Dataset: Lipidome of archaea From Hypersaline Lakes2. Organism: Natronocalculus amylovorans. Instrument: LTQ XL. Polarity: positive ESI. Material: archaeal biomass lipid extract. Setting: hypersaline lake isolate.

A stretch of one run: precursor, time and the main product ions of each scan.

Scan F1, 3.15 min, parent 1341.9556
mass = 495.1204; 551.1470; 607.1261; 663.1644; 679.8577; 1324.9828
I(rel) = 4; 7; 15; 87; 21; 100

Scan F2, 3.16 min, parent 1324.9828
mass = 495.0582; 551.1812; 607.1193; 663.1969
I(rel) = 20; 24; 34; 100

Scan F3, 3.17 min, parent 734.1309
mass = 187.0170; 227.0869; 345.1312; 373.0183; 531.3871; 567.2545; 635.2630; 715.2784; 716.6857; 717.2940
I(rel) = 15; 10; 7; 23; 10; 8; 7; 11; 20; 100

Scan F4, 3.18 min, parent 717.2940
mass = 187.0490; 227.0775; 373.0720; 499.2287; 531.3493; 567.3217; 607.3401; 635.3253; 647.2336; 699.2692
I(rel) = 100; 63; 35; 39; 91; 36; 39; 59; 43; 82

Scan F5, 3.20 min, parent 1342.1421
mass = 495.1104; 551.1034; 607.2524; 663.1468; 679.8101; 1324.9844
I(rel) = 5; 8; 16; 91; 21; 100

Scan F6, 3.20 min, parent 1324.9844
mass = 495.1697; 551.1519; 607.1599; 663.1288
I(rel) = 22; 19; 31; 100

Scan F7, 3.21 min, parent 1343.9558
mass = 551.0417; 607.2114; 663.1095; 664.1278; 680.1195; 681.0878; 1324.5062; 1325.1649; 1326.0404; 1327.0355
I(rel) = 8; 17; 100; 35; 28; 7; 6; 80; 67; 8

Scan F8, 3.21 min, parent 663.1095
mass = 551.0858; 552.1581; 607.0717; 608.0764
I(rel) = 18; 5; 100; 32

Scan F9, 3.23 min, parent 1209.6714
mass = 545.2766; 546.3154; 547.2690; 663.1558; 664.0473; 665.2125; 680.0573; 681.0414; 1207.2749; 1209.6595
I(rel) = 26; 34; 28; 88; 100; 27; 79; 49; 63; 99

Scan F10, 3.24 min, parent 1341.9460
mass = 495.2107; 551.0790; 607.0737; 663.1706; 679.9467; 1325.0170
I(rel) = 4; 8; 15; 89; 23; 100

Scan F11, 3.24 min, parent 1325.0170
mass = 495.2046; 551.0775; 607.1721; 663.1096
I(rel) = 22; 22; 30; 100

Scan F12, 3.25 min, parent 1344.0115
mass = 551.0867; 607.0681; 608.1765; 663.1287; 664.2084; 679.9828; 681.0073; 1324.9933; 1325.9906; 1327.0702
I(rel) = 8; 16; 6; 100; 40; 26; 9; 75; 73; 11
